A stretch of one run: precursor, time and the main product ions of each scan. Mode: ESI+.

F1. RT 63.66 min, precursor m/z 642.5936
339.2991 13
340.3841 31
341.3407 27
342.3116 32
343.3411 27
369.3339 11
607.6417 97
624.1588 13
624.7765 100
625.6306 69

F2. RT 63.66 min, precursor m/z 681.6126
95.0856 83
97.1014 49
111.1167 87
146.9837 55
354.3715 66
356.3902 94
392.4203 53
429.0648 53
569.4133 100
625.4755 100

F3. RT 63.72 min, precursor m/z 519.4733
266.2427 8
281.2334 10
294.2421 16
322.2881 10
461.4261 45
477.4666 18
483.4736 12
500.5863 12
501.5090 100
502.5814 12

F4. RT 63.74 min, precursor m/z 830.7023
183.9983 100
184.9743 21
185.9875 7
689.7143 30
771.6105 7
787.6526 33
812.8350 4

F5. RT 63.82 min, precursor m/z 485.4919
159.1102 8
187.0440 6
313.2579 8
411.4268 8
415.4011 7
425.3266 12
427.4674 9
429.5117 6
467.4883 100
468.4951 29

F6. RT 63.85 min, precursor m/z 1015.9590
428.2854 20
707.6262 45
708.6110 57
854.7868 21
955.7952 35
956.7281 18
957.8770 19
979.7670 21
997.8217 100
999.0260 24

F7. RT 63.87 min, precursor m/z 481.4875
425.6743 18
426.5229 100
427.3898 15

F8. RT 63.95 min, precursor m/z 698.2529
147.0660 10
149.0452 47
207.0326 16
221.0848 100
225.0433 64
239.0956 36
281.0517 39
295.1038 37
299.0622 32
369.1226 14

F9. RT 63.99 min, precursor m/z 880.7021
183.9868 100
184.9981 25
186.0759 7
820.6984 12
821.7254 13
837.7083 6
862.8956 6
871.0417 5

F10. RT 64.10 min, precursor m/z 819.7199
183.9902 100
184.9837 25
185.9677 10
801.7953 12

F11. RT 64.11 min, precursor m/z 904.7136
184.0076 100
520.5317 8
592.5764 12
763.8029 10
843.8550 7
844.7742 40
845.7675 16
846.9029 6
885.9702 7
886.9473 9

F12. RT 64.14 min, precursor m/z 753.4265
340.0037 23
361.4062 44
379.3931 100
735.7589 6
736.4421 20

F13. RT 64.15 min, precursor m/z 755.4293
339.9762 24
341.9697 25
361.4229 42
363.3753 29
379.4111 100
380.3903 59
381.4116 77
695.6108 25
737.8218 34
738.5518 31

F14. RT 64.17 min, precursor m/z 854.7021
184.0165 56
711.7610 7
712.9258 16
713.7498 100
794.7119 4
795.6990 4

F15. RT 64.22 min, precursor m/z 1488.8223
505.3354 100
729.6823 46
847.9254 55
1094.3710 58
1228.1903 74
1401.5256 52
1412.2383 66
1427.5270 72
1453.4365 68
1471.2739 86

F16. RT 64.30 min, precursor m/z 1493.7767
760.9226 29
871.5564 29
874.6753 40
877.6716 39
891.6732 100
920.5225 37
921.6428 64
1367.1686 27
1433.3801 26
1475.9962 52

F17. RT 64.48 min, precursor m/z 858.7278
184.0214 14
474.4865 22
659.7125 10
673.7653 10
717.7537 16
735.7626 9
798.8126 8
799.6622 11
815.6771 100
840.8733 36

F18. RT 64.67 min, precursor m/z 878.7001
184.0736 100
878.7076 59

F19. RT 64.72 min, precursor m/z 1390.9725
780.8904 46
871.7253 88
1122.6641 46
1271.3903 37
1291.2556 51
1317.2532 41
1331.1763 43
1348.2336 45
1372.1622 48
1373.2611 100

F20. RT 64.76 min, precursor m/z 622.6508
309.3730 94
310.3446 54
327.3685 29
328.3569 10
337.3993 100
338.3853 56
355.4134 36
356.4033 15
603.7446 31
604.7374 63

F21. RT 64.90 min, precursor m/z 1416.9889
817.6490 29
825.4993 100
843.5526 68
853.4863 49
869.5422 23
871.5703 83
897.6080 33
1356.4398 23
1398.4606 33
1399.4597 46

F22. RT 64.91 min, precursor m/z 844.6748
184.0099 100
184.9453 5
659.7208 15
785.0258 5
785.7342 36
786.7275 8
826.8896 8

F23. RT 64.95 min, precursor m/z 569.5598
215.1851 11
300.3422 25
429.2679 22
457.3849 14
509.5375 19
513.5807 23
533.5548 15
550.7408 53
551.6105 100
552.5248 63

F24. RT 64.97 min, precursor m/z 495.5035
402.4951 4
420.4988 17
439.4366 29
440.5324 100
441.5073 25

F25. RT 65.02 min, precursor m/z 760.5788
184.0490 100
313.2991 9
364.3315 13
369.4044 13
392.3632 46
397.4476 6
420.3975 25
448.4209 61
619.7056 10
742.7806 19

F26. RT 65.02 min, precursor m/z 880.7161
184.0738 44
185.0774 3
880.7231 100

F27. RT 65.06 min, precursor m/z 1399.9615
522.5735 39
601.7188 38
824.5027 37
850.5802 60
851.5688 56
1340.2639 43
1342.4176 38
1381.4723 61
1382.2993 100
1383.2400 48

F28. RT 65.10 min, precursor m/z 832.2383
149.0453 29
184.0738 45
221.0851 44
281.0521 41
285.0105 19
299.0625 35
341.0187 22
355.0710 100
359.0296 20
415.0381 23

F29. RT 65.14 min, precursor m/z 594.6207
239.2374 64
267.2688 100
295.3001 89
310.3102 6
311.3144 5
323.3313 49
576.6092 4
594.6155 17

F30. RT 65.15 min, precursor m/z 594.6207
239.1776 48
267.2245 92
295.2757 100
300.3006 13
309.3065 28
310.2903 17
323.3136 61
328.3235 20
536.6228 13
576.6401 22

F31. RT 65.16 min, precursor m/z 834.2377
149.0452 55
221.0849 68
225.0433 25
281.0518 53
285.0103 27
299.0621 47
355.0707 100
356.0715 52
357.0685 70
359.0298 25

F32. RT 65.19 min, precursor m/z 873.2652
183.9930 48
492.2105 16
599.6213 100
687.6834 77
812.9897 20
813.6974 76
814.7310 39
829.5881 24
854.8676 70
855.7374 53

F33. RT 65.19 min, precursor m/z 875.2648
601.6426 46
689.7231 38
690.8098 30
733.7175 9
751.5557 8
815.6451 100
816.6875 57
831.8156 21
856.7728 14
857.8738 16

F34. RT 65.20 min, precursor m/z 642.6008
109.1011 4
264.2698 9
292.3003 24
310.1333 4
355.2245 4
412.0333 4
415.3444 4
464.2653 4
579.6240 13
642.6093 100

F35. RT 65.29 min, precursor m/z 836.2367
355.1876 7
356.1245 6
357.0884 13
358.1827 6
361.2924 19
476.4536 100
777.7038 5
792.7166 16
793.7196 10
818.7739 14

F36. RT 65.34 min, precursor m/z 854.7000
183.9615 100
673.7621 10
674.7150 10
691.7620 5
692.7563 5
713.6848 43
794.6960 27
795.7061 31

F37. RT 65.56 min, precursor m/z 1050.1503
524.5777 49
525.5807 100
526.5837 56
527.5872 5

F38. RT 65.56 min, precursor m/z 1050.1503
524.9208 85
525.6454 100
526.4817 38

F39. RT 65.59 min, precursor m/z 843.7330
184.0112 100
681.8019 13
825.8040 24

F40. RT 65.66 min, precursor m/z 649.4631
347.3251 6
348.3185 6
385.3800 8
386.3759 11
441.5083 50
442.4385 100
443.4004 21
591.6536 5
592.5958 39
593.5632 13

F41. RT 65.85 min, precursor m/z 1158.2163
532.4719 88
533.3603 80
549.5266 26
570.4577 21
581.5687 21
597.7015 33
1098.0245 82
1098.9495 23
1123.1694 20
1140.3254 100

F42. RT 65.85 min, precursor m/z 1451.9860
95.0855 4
256.9593 12
274.9699 100
275.9733 8
575.5046 22
576.5082 26
577.5114 9
601.5206 19
602.5241 25
603.5286 12

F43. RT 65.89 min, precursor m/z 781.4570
340.0546 18
389.4152 48
407.4193 100
763.8530 4
764.5731 10

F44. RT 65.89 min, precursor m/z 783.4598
340.0692 31
389.4654 51
390.4572 38
391.4758 49
408.4321 54
409.4755 100
599.7029 17
723.5814 69
724.6657 29
766.5551 31

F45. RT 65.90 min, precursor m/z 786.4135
184.0224 58
339.3159 10
364.2946 9
392.3417 100
395.4238 33
420.4021 16
448.4691 52
474.4460 17
767.8445 11
768.7588 31

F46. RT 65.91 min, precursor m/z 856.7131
184.0209 100
715.7733 22

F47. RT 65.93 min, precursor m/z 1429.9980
576.6962 15
601.8405 12
847.6318 10
851.8280 9
904.8484 41
905.8374 62
906.8595 100
1411.4161 17
1412.3726 22
1413.1613 9

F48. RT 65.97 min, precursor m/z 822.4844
184.0039 100
549.7046 13
681.8525 14
698.8697 11
762.6183 12
763.6688 80
779.7310 55
803.8820 10
804.8462 20
805.8074 14

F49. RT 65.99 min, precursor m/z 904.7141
183.9900 100
594.5657 8
721.7466 7
763.8414 15
843.7930 9
844.7388 81
845.7286 41
885.9479 8
886.8963 15
887.8629 8

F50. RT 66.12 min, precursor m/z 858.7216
183.9903 100
184.9842 21
186.0023 6
839.9464 5
840.8569 7

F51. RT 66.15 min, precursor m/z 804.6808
184.0052 100
184.9398 5
605.6565 14
663.7125 5

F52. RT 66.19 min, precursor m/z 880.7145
184.0149 38
739.7429 19
819.7914 7
820.7369 100
821.6871 49

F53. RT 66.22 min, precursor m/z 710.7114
325.3234 49
411.4055 44
439.5317 51
465.4994 84
493.5202 59
521.5453 78
549.5814 54
652.7194 42
692.9139 74
693.7377 100

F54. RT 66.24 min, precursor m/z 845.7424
184.0201 100
827.8705 16

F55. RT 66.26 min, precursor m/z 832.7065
125.0001 7
184.0737 100
185.0773 21
186.0781 7
832.7088 9

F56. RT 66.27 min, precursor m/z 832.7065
183.9824 100
184.9655 23
185.9807 7

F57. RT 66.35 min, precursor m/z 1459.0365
601.7576 54
853.6108 81
857.6432 75
858.6161 81
867.6527 78
871.7073 100
875.6536 47
885.7357 80
1440.6608 63
1441.4703 79

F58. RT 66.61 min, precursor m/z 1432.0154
575.6163 53
576.6404 30
849.6523 47
853.7640 30
857.6062 100
1217.7969 30
1396.5433 47
1413.3354 73
1414.3081 90
1415.1464 34

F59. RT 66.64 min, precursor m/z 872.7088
184.0001 100
687.7643 15
813.8062 7
814.8295 8
854.0450 10
854.9339 15
855.9291 5

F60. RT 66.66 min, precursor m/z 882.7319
183.9953 100
184.9989 15
599.7385 4
625.6940 4
741.8121 7
821.6343 5
822.7634 28
823.7695 11
863.9500 10
864.9343 14

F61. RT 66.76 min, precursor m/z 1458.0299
601.6989 53
602.5636 41
603.5481 81
604.6307 74
852.6366 48
857.5795 100
875.6060 44
879.5955 35
1439.8242 86
1440.4667 44

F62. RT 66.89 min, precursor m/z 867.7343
120.9662 6
124.9998 7
146.9821 65
184.0735 100
185.0770 8
662.6813 18
684.6631 71
704.6619 5
808.6484 9

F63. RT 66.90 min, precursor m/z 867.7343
684.7133 5
726.7350 5
782.6325 8
807.7729 29
808.7562 100
811.5551 9
823.7979 4
848.8980 4
849.8737 11
850.8228 7

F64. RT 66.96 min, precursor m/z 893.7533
136.9827 4
146.9822 15
184.0735 100
185.0768 7
524.5768 10
535.7587 5
639.1407 7
640.4169 5
684.7722 7
840.0369 4

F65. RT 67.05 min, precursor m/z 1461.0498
575.5800 49
852.6067 51
853.5770 74
857.5625 49
858.6249 65
868.5245 85
871.5398 77
872.4830 91
886.6564 100
1443.1217 79

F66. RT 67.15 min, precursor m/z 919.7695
105.0101 5
124.9991 5
146.9828 6
184.0734 100
185.0765 12
239.8254 4
336.8837 6
637.1483 4
639.1439 21
663.4942 6

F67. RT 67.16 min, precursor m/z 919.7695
550.5972 23
637.5743 25
639.1863 57
663.6044 26
832.6835 20
859.6993 58
860.7773 29
861.8361 21
901.7164 100
902.8286 23

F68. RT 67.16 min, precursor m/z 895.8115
146.9821 64
184.0735 100
185.0772 12
207.9985 7
689.6440 5
690.6490 27
711.6255 7
712.6300 48
836.6228 16

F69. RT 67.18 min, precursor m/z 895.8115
711.7647 11
712.8432 20
810.6583 4
835.7526 57
836.7527 100
837.7921 5
877.9062 12
878.9072 5

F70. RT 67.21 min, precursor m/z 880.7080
183.9738 50
579.5988 10
580.5556 17
581.5581 17
604.6230 24
605.5892 31
819.7841 8
820.7324 100
821.6987 52
837.7032 10

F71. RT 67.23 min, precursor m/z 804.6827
184.0261 100
605.6682 30
663.7673 4
786.8688 6

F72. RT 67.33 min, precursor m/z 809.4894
340.0269 21
417.5109 59
434.3884 4
435.4839 100
792.4435 11

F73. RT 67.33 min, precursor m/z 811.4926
340.0361 17
417.4391 48
418.4843 29
419.4533 41
435.4578 100
436.4766 60
437.4532 78
751.5587 33
752.6512 26
793.8028 26

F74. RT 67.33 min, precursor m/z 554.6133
296.3326 34
297.3358 44
298.3391 6
300.3273 4
301.3305 5
535.6032 22
536.6064 6
552.6234 3
554.6161 100

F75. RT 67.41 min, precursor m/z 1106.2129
296.3322 7
297.3355 4
552.6102 61
553.6128 100
554.6157 46
555.6173 6

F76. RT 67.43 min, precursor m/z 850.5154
146.9821 11
184.0736 100
274.9697 4
645.6196 6
667.6021 5
791.5972 11

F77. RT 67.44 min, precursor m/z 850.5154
183.9820 12
576.6243 14
577.5452 7
651.6301 8
790.6022 8
791.6493 100
807.6804 16
831.9340 8
832.8462 7
833.8298 7

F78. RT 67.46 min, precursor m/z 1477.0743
601.5685 41
602.6401 36
604.6545 7
873.4916 18
874.6235 16
875.5430 89
876.5446 100
877.5830 10
882.6049 6
901.5618 9

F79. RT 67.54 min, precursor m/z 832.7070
183.9906 100
184.9892 24
186.0337 8
550.6530 16
633.6296 4
691.7486 32
773.7355 11
813.9862 6
814.9033 14

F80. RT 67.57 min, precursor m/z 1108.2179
297.3355 4
552.6104 16
553.6134 67
554.6161 100
555.6185 69
556.6217 19

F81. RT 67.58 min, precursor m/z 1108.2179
553.0729 32
553.9980 100
554.7822 93
555.6204 47
556.5736 9

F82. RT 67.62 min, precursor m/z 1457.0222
578.6947 45
851.6696 75
852.7316 100
853.7369 78
854.7278 42
878.7638 69
879.7407 57
880.6891 98
904.9181 56
905.8562 46

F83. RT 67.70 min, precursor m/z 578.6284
95.0855 59
109.1013 46
228.2328 77
256.2642 94
270.2796 100
284.2952 55
312.3268 48
326.3427 66
340.3583 74
368.3895 75

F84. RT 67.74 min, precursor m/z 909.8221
625.6179 61
627.6121 37
649.5877 66
650.7240 25
824.7404 42
849.6537 37
850.7453 41
851.8484 32
891.1383 50
892.0538 100

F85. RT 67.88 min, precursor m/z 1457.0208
604.6976 29
839.6688 21
853.5981 25
876.7042 39
885.6115 32
906.8856 100
907.8663 67
1398.5198 21
1440.4539 34
1441.3662 70

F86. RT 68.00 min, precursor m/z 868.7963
146.9821 21
184.0735 100
207.9985 20
600.5029 4
661.6141 6
663.6243 5
685.6788 8
809.6583 5
810.5494 9

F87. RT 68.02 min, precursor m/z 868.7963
446.3508 15
474.4268 21
502.5696 11
683.7599 12
783.7003 30
808.8574 16
809.7468 100
810.6913 46
850.9215 29
851.8658 20

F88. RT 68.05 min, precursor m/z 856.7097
184.0155 100
553.5172 5
554.5458 14
555.5289 16
579.6384 8
580.6573 27
581.6240 38
583.5847 4
839.0400 8
839.8241 6

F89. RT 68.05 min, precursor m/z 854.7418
111.0441 6
129.0548 4
184.0736 100
441.3220 5
553.4471 12
579.5355 46
581.4775 7
795.6162 9

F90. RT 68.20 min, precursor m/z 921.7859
146.9821 11
184.0736 57
370.4055 6
551.5067 4
552.5106 7
552.6090 100
639.1446 9
716.6635 4
738.6443 10

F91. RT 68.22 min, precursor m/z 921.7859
437.4698 20
493.5360 22
521.5515 26
522.5884 21
552.6956 100
647.6108 34
648.6423 27
861.7526 41
862.7874 37
903.9686 20

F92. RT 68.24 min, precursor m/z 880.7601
579.5640 49
581.5446 13
605.6405 100
820.7391 7
821.7151 5
863.6064 10

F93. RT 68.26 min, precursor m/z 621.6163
347.3969 30
351.3808 49
365.4032 33
379.3968 65
407.4650 74
435.4826 78
463.5199 54
565.2596 33
602.7214 52
603.6722 100

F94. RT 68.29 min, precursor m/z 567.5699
254.3000 8
282.3429 18
283.3493 5
296.3580 17
300.3686 67
301.3597 15
311.3821 6
548.7505 100
549.7426 72
550.6501 7

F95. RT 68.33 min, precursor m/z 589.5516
515.6145 7
527.3971 4
529.6185 14
530.8859 5
531.5461 9
553.6907 10
559.5941 6
570.5987 12
571.6588 100
572.7706 38

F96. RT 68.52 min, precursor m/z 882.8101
183.9810 100
504.3599 13
507.6190 13
626.2181 11
797.7645 11
822.6006 38
823.7198 33
824.8063 11
864.9036 36
865.7913 19

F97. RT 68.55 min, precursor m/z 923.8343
184.0736 100
185.0771 8
553.6093 9
641.1441 6
641.5135 5
905.8759 5

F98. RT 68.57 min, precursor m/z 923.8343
552.7531 39
553.7504 59
595.6043 32
641.0818 35
643.5129 34
838.8329 39
863.6238 34
864.7488 30
865.7853 38
905.9976 100

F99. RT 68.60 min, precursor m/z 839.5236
340.0198 15
342.0101 14
463.5441 88
465.5667 100
564.6434 39
762.6582 34
779.6934 42
780.7537 45
792.6708 42
822.3932 45

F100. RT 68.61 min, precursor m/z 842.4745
313.2180 13
392.3182 8
495.4813 61
521.4750 64
543.4921 7
569.5045 24
597.5199 47
625.5496 36
825.0790 13
825.7551 100

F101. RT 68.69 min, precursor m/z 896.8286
146.9819 9
184.0735 100
207.9982 13

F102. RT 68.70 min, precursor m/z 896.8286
455.4058 33
479.5513 50
569.5724 38
599.6144 31
615.6407 33
641.5932 32
836.5905 31
837.7713 68
879.0213 67
879.8844 100

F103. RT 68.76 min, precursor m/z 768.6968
184.0736 100
494.4293 28
495.4343 35
496.4452 28
497.4482 27
522.4603 29
523.4647 38
551.4956 21
627.5343 17
709.5162 28

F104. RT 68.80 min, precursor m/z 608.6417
284.2953 86
285.2986 81
296.3315 21
300.3270 45
340.3583 75
341.3611 100
342.3642 16
352.3948 22
356.3887 32
590.6634 22

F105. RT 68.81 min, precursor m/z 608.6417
284.2838 80
285.2871 73
300.3147 37
340.3708 81
341.3971 100
352.4358 16
356.3973 32
552.3855 27
590.7134 78
591.6219 50

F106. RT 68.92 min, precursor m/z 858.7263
183.9687 100
184.9849 7
602.4085 5
717.7310 12
798.8356 5
799.8038 5
800.8334 4
839.9016 6
840.9001 13
841.9205 7

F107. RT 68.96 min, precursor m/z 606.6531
228.2102 17
265.2574 5
284.3232 88
298.3043 8
326.3933 7
340.4132 100
352.4321 6
587.8624 9
588.7441 53
589.6796 19

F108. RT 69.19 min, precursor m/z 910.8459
184.0736 100
185.0774 9

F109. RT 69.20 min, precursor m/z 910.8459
507.6538 29
580.5596 26
581.5602 26
634.6678 57
635.6639 100
850.6966 28
851.7458 22
852.8410 25
893.0404 69
893.8801 66

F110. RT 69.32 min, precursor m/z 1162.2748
580.6401 45
581.6439 100
582.6467 66
583.6494 10

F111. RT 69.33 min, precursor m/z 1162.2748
580.9241 50
581.7751 100
582.6264 45

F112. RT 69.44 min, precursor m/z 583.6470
269.7102 5
298.1208 16
325.8414 13
326.9731 6
353.9382 5
354.9046 4
565.0148 100

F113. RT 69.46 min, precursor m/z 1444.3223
792.7899 16
807.7990 26
808.8784 19
1158.6898 23
1371.8453 15
1383.1669 14
1384.8816 15
1399.5411 21
1426.5867 100
1427.5131 15

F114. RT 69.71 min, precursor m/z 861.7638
184.0736 100
185.0773 30
186.0780 17

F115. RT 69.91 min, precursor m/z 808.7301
509.6566 77
521.6506 16
523.6523 38
535.6647 85
537.6191 54
549.6395 75
563.6251 100
577.6398 30
591.6746 7
791.8565 14

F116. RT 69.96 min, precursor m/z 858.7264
184.0084 87
287.2278 10
537.5752 100
549.5957 7
571.5557 8
585.6183 13
599.5989 10
613.6081 8
841.0727 8
841.8568 39

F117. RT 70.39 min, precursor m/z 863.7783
95.0852 46
109.1008 41
170.9375 41
178.0068 41
217.1943 34
313.2529 100
551.4880 66
589.5119 41
695.9650 39
805.6283 39

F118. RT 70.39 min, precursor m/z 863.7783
313.3361 40
551.5865 80
552.6824 29
564.5839 29
577.6922 34
589.6608 38
590.5901 33
845.0886 30
845.9868 71
846.9344 100

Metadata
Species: Homo sapiens
Instrument: LTQ Orbitrap Velos
This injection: time: 12 hours; material: Calu-3 2B4 cells; treatment: MERS-CoV delta4b mutant infection; method: lipidomics, positive mode
Study: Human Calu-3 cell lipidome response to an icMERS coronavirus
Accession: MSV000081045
